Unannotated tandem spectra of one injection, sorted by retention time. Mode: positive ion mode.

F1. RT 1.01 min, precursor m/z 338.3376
69.0687 5
83.0843 12
95.0842 8
97.0998 11
100.0742 6
109.0997 6
111.0786 6
303.3011 7
321.3113 20
338.3378 100

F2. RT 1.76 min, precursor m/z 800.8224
280.0960 100
281.0990 8
283.1056 4
345.0755 4
410.1535 9
410.6542 4
540.2115 24
540.7130 14
541.2128 7

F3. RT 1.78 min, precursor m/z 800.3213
280.0963 100
281.1006 5
410.1540 11
410.6557 5
540.2128 24
540.7140 18
541.2130 6

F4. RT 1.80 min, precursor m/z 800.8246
280.0963 100
281.0982 7
283.1043 4
410.1552 10
410.6562 5
540.2123 25
540.7130 16
541.2157 6

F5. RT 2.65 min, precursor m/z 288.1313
123.0653 58
130.0645 83
211.1447 14
229.1095 21
230.1167 50
233.1033 17
245.1039 50
257.1021 48
261.0984 100
275.1147 73

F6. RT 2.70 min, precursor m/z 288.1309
123.0660 52
130.0646 73
131.0681 14
229.1081 20
230.1159 36
233.1022 23
245.1031 48
257.1019 40
261.0982 100
275.1128 68

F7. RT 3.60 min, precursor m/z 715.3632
295.0961 89
296.0992 10
313.1070 100
314.1094 13
331.1169 60
332.1205 9
505.2325 67
506.2360 20
523.2426 24
524.2471 7

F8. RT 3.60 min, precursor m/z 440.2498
211.1432 13
230.0783 4
233.1258 100
245.1298 7
248.1258 5
251.1357 13
335.1862 3
344.1902 7

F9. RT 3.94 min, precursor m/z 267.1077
136.0621 5
256.1139 13
267.1102 100

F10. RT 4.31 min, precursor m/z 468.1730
120.0794 8
138.0517 8
245.1295 17
249.1203 9
251.1360 13
267.1102 9
291.0948 46
306.1433 21
404.1779 19
468.1772 100

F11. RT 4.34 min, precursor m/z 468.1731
120.0805 7
222.1153 12
245.1287 13
249.1199 7
251.1352 7
267.1096 12
291.0949 43
306.1422 18
404.1789 16
468.1769 100

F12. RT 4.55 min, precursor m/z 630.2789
245.1287 5
264.1016 100
265.1053 6
386.1610 25
386.6624 14
387.1645 4

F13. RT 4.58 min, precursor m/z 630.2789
245.1278 4
264.1019 100
265.1046 6
386.1620 24
386.6635 12
387.1660 3

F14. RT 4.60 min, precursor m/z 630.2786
245.1281 5
264.1017 100
265.1053 6
386.1620 31
386.6639 13
387.1656 3
508.2232 4

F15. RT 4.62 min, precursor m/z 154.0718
70.0646 40
112.0253 5
154.0732 100

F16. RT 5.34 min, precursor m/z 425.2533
70.0651 10
86.0958 5
185.0906 12
197.1277 5
213.0862 20
224.1252 100
225.1297 9
312.1547 6
326.1702 13
397.2422 7

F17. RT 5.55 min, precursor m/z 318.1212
120.0801 5
130.0645 8
146.0603 5
158.0594 6
171.0915 15
182.0834 12
272.1192 4
298.1545 12
316.1648 10
318.1236 100

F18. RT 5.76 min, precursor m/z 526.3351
70.0647 3
130.0648 100
131.0677 11
169.1326 4
197.1279 6
227.1748 8
229.1558 5
293.0941 6
300.1703 70
301.1733 14

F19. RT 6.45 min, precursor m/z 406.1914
307.1270 26
406.1948 100

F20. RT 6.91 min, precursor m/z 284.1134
153.9950 14
172.0068 7
239.0844 12
284.1176 100

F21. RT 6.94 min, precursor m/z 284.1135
86.0962 5
130.0645 5
153.9958 10
167.0603 6
172.0046 7
239.0851 11
284.1176 100

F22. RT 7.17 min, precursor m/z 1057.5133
227.1178 12
229.1543 29
255.1125 100
256.1159 17
283.1074 74
284.1107 12
380.1602 20
511.2543 68
512.2578 20
529.2662 6

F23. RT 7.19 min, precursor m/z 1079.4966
251.1360 5
255.1131 9
283.1080 6
511.2546 3
533.2374 12
534.2419 3
551.2469 100
552.2505 27
553.2549 5
1079.5018 33

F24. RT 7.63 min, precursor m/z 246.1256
70.0652 3
98.0594 3
109.1009 4
120.0805 10
154.0727 6
226.1810 6
246.1275 100

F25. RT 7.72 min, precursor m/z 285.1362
119.0490 10
120.0810 8
167.0609 11
185.0714 6
241.0975 4
285.1382 100

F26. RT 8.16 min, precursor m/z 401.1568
91.0539 11
119.0486 100
167.0603 19
185.0700 18
195.0543 8
213.0662 9
248.1170 11
266.1285 49
267.1322 19
294.1238 13

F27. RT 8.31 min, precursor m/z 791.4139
70.0647 13
183.1486 32
211.1433 9
229.1544 85
230.1559 12
325.1397 100
326.1428 16
353.1349 41
354.1382 10
791.4169 85

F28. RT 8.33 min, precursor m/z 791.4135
70.0648 12
183.1491 28
211.1450 8
229.1543 94
230.1572 10
240.0519 7
325.1415 100
326.1434 16
353.1358 43
791.4189 75

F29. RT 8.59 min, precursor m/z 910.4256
579.2784 3
797.3467 5
910.4296 100

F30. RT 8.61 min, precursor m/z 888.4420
70.0647 26
127.0868 4
155.0807 16
229.1545 73
230.1574 8
286.1760 28
359.1597 17
383.2283 100
384.2314 18
888.4471 33

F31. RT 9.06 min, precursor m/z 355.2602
105.0697 12
107.0853 12
116.0696 9
119.0843 11
121.1017 8
133.1009 11
145.1017 8
158.0921 9
159.1163 11
355.2627 100

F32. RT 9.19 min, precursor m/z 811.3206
409.1626 100
410.1660 22
411.1690 3
425.1548 37
426.1570 8

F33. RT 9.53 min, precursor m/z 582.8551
376.2597 5
395.2324 100
395.7346 46
396.2337 11
404.2386 58
404.7391 21
405.2404 6
582.8581 65

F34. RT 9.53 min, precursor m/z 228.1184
201.5876 4
207.6065 24
208.1076 7
216.6117 100
217.1137 20
217.6130 5
225.6176 11

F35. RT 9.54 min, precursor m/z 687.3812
266.1284 46
267.1311 7
312.1340 100
313.1370 18
376.2599 9

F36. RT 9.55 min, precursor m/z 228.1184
140.0388 14
158.0478 17
208.1083 44
217.1137 100

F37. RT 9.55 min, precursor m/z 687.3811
266.1289 40
267.1310 7
312.1345 100
313.1376 19
376.2610 7

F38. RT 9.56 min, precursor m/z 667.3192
264.1135 82
265.1172 14
292.1085 100
293.1118 18
398.2429 4
409.1649 4

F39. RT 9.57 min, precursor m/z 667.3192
264.1128 81
265.1165 15
292.1082 100
293.1116 18
398.2411 5
409.1626 4

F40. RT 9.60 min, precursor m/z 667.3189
188.0688 4
195.0557 4
264.1134 92
265.1158 17
292.1081 100
293.1120 18
398.2436 7

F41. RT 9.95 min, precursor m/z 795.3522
409.1732 100
410.1763 20
411.1810 3
795.3576 12

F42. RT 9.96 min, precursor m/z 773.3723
119.0484 6
175.0150 13
231.0788 8
267.1221 4
275.0674 7
331.1301 100
332.1324 15
387.1922 97
388.1947 18
773.3765 7

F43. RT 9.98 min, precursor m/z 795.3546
409.1733 100
410.1774 21
795.3578 14

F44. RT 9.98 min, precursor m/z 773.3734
101.0596 3
175.0151 12
231.0768 9
275.0677 8
331.1300 100
332.1328 18
387.1921 99
388.1945 17
773.3728 4

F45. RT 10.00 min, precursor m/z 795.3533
409.1737 100
410.1769 19
411.1789 4
795.3616 12

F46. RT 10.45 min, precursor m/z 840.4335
183.1493 14
211.1454 9
229.1544 100
230.1581 11
374.1612 89
375.1641 17
402.1565 25
439.2901 25
612.2919 16
840.4384 37

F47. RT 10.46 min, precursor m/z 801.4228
70.0648 15
183.1490 18
229.1544 100
230.1569 13
335.1497 50
336.1528 10
363.1446 26
439.2903 18
573.2814 17
801.4260 20

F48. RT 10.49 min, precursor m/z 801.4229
70.0648 14
183.1483 17
229.1542 100
230.1571 11
335.1501 43
336.1534 10
363.1445 24
439.2908 22
573.2793 13
801.4277 17

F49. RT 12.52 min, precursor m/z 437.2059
195.0128 17
204.9806 19
235.0641 15
261.0435 38
279.0544 29
279.1065 22
297.0647 20
298.1322 36
307.1378 75
437.2083 100

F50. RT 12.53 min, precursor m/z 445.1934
105.0333 41
149.0228 37
250.0551 45
260.0606 16
278.0879 58
279.0884 20
288.0926 21
306.1195 100
307.1200 24
316.1245 25

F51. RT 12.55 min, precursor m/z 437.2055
195.0124 18
204.9803 21
235.0637 15
261.0434 37
279.0539 31
279.1068 25
297.0647 24
298.1324 44
307.1376 75
437.2084 100

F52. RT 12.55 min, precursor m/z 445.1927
105.0332 40
149.0231 42
193.9935 18
250.0554 59
264.0189 17
278.0877 70
279.0883 21
306.1189 100
307.1189 32
316.1253 27

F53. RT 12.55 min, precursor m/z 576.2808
223.0439 5
242.0699 5
251.0752 8
279.1067 6
301.1406 100
302.1443 10
307.1375 6
437.2079 45
437.7098 25
438.2114 7

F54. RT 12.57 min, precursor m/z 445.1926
105.0334 33
149.0229 37
250.0560 50
260.0633 17
264.0188 19
278.0881 60
279.0892 18
306.1194 100
307.1194 26
316.1237 28

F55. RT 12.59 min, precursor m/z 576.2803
149.0230 5
223.0439 4
251.0750 8
279.1065 5
301.1407 100
302.1444 10
307.1382 5
437.2078 35
437.7103 19
438.2109 6

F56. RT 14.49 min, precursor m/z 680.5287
112.0270 15
231.1421 75
350.2572 70
350.7590 34
351.2586 8
353.2661 100
354.2695 19
515.3943 55
515.8950 39
516.3969 15

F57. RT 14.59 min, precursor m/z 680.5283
231.1417 17
350.2564 78
350.7580 30
351.2600 9
353.2651 100
354.2680 18
387.2412 3
515.3942 43
515.8956 30
516.3979 12

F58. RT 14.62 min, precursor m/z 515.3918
112.0272 26
131.0008 12
223.0480 21
231.1421 36
295.1935 17
313.2044 13
350.2568 100
350.7589 41
387.2409 16
515.3936 37

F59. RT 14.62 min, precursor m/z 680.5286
231.1423 17
350.2569 95
350.7587 41
351.2602 10
353.2651 100
354.2690 17
387.2409 4
515.3947 46
515.8961 28
516.3984 10

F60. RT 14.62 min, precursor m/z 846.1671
350.2566 100
350.7586 45
351.2603 11
515.3947 37
515.8961 24
516.3978 9

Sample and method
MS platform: impact
Preparation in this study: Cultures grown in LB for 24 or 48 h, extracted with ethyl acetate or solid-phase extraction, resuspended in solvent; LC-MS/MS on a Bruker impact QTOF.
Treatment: untreated control
Time: 48 h
Extract: ethyl acetate
Run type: medium control
Medium: LB
Data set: Burkholderia trimethoprim LB
